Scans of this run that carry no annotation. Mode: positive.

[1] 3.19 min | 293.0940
strong (>30%): 132.0610 133.9641 114.0542 160.0636 161.0587 149.0199
medium (5-30%): 179.0923 87.0553 113.9627

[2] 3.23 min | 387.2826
strong (>30%): 271.2026 109.0740 289.9167 272.9983 105.0588 147.0646 97.0565 289.2288 349.0281 311.0406 253.1985 129.0521 136.0522 354.0168 371.0103 358.8770 272.2422 95.0806 324.0308
medium (5-30%): 376.1030 327.1162 346.8689 266.9523 322.1788

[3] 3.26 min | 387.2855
strong (>30%): 109.0612 308.0103 271.2027 102.0670 334.0480 123.0797 332.0562 129.0756 337.8494 289.2125 289.0666 191.8389 98.0663 101.0497 105.0659 272.2115 324.0036 336.9956 356.2353 115.9317 251.0669
medium (5-30%): 97.0548 55.0790 133.0926 354.1004

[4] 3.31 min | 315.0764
strong (>30%): 315.0743
medium (5-30%): 289.0633
weak (<5%): 271.9922

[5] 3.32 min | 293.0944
strong (>30%): 132.0620 293.0914 114.0500 160.0580 139.1059 247.0997 250.9870 151.9833
medium (5-30%): 115.9532 131.9660 123.0270

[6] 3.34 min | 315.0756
strong (>30%): 290.8903 313.3446 89.0189

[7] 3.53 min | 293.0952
strong (>30%): 132.0555 160.0509 161.0730 114.0514
medium (5-30%): 102.0658 162.8551 127.0133 161.1938 188.2273

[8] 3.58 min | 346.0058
strong (>30%): 302.0219 112.0959 111.0873 97.0734
medium (5-30%): 304.0110 134.9957 258.0059 157.0139 143.9761 171.0220 111.9890 133.9887 232.7458 300.7487 257.7943
weak (<5%): 64.0229

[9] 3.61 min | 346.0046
strong (>30%): 302.0167 303.0101 111.0873 99.9538 112.0957 258.0257
medium (5-30%): 111.9931 99.0923 95.0486 304.0167 128.9447 133.9990 299.0587 276.0217 311.0218 143.0175 110.8892 302.2616 97.0415 308.9269 315.8708
weak (<5%): 114.9470

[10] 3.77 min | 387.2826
strong (>30%): 387.2807 97.0607
medium (5-30%): 109.0546 117.9786 324.9913 349.0210 355.0291 273.1792 271.1916
weak (<5%): 310.3817

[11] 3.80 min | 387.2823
strong (>30%): 97.0655 109.0669 123.0781 271.2534 112.1039 141.9945
medium (5-30%): 121.1175 311.0265 348.0184 99.0840 253.1887 293.0230 169.8427 109.9136 271.7910 147.9204 259.1627

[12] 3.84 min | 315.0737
strong (>30%): 315.0778
medium (5-30%): 167.1025 118.6905 263.9387

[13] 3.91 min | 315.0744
strong (>30%): 121.0719 47.4257

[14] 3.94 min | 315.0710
strong (>30%): 244.9117 63.0652

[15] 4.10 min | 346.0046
strong (>30%): 302.0193 112.0973 303.0215 97.0668 258.0356
medium (5-30%): 114.9290 117.0248 157.0120 111.0819 138.9974 98.0911 129.0607 111.9782 99.0852 288.8977 340.8372 113.1037 127.9878 118.9615 60.0375 128.9958 284.0121
weak (<5%): 304.6676

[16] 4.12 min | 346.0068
strong (>30%): 302.0154 97.0681 112.0987
medium (5-30%): 113.0988 99.0887 258.0378 111.0885 248.9466 280.9717 100.9484 133.9867 98.0796 163.9654 208.0966 147.8843 320.6559 301.2675 258.1237
weak (<5%): 173.8986 339.9056

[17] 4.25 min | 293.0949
strong (>30%): 132.0630 160.0523 129.0632 125.0608 114.9526 114.0443 151.9836 116.9583 160.1976

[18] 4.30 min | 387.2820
strong (>30%): 387.2873 109.0591 271.2008
medium (5-30%): 110.0619 105.0724 355.0346 304.0286 253.1835 89.9299 293.0988 115.0505 289.2037 372.0070
weak (<5%): 111.1342 289.7687

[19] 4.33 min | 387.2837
strong (>30%): 271.2071 97.0634 293.0216 119.0660 253.1818 109.0629 289.2046 99.0881 303.0479 366.2270 326.0449 127.9847 284.0417 291.0140 272.1932 295.9282 353.0891 370.0190
medium (5-30%): 271.3016 129.0549 280.9859 350.8410 355.0338 258.2853 272.0851 324.1630 298.7837 269.8300

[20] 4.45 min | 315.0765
strong (>30%): 315.0807
medium (5-30%): 255.0576 272.0261 273.9522 155.9047
weak (<5%): 313.3224 257.9521

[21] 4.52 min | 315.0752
strong (>30%): 158.0564 312.0689 110.9041

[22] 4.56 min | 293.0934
strong (>30%): 132.0696 114.0538 160.0536 293.0903
medium (5-30%): 247.0960 115.0561 101.0393 102.0525 132.9873 131.8403 235.1851

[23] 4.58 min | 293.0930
strong (>30%): 132.0694 160.0616 114.0798
medium (5-30%): 95.0763 102.0585 130.9301 242.0565 91.0520

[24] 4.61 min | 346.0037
strong (>30%): 112.0991 302.0096
medium (5-30%): 258.0325 111.0920 113.0967 98.0752 303.0261 346.0003 173.9983 288.9645 147.0226 328.0130 101.9552 142.1441 242.9390

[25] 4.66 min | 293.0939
strong (>30%): 293.0938 132.0668 114.0511 160.0607 133.0644
medium (5-30%): 161.0573 102.0540 149.0208 133.9571

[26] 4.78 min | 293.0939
strong (>30%): 160.0616 132.0664 114.0526 95.0713
medium (5-30%): 115.0762 256.0788 138.9829

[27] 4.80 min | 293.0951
strong (>30%): 132.0606 102.0458 160.0611 114.0514 133.9759
medium (5-30%): 59.9944 104.0711 103.0476 114.9069

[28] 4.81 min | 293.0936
strong (>30%): 114.0501 132.0685 293.0935
medium (5-30%): 102.0477 133.0897 160.0684
weak (<5%): 277.1717

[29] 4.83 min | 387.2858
strong (>30%): 271.2070 97.0517 119.0904 324.0070 356.0100 117.0622 308.9648 98.0636 127.9832 271.0439 273.0448 370.0779 346.1358 353.2784 355.0037 109.0623 129.0424
medium (5-30%): 253.1872 310.0322 323.8001 325.7345 111.0333 297.1987

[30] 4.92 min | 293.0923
strong (>30%): 114.0467 115.9552 116.9608 132.0642 227.9563 101.0471 134.0009
medium (5-30%): 160.0631 102.0481 87.9460 274.0878 114.9922 113.9610 238.8172

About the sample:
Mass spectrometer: micrOTOF-Q II
Sample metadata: run type: blank
Title: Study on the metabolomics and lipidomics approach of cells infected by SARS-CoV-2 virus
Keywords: mass spectrometry, metabolomics, lipidomics, SARS-CoV-2
Accession: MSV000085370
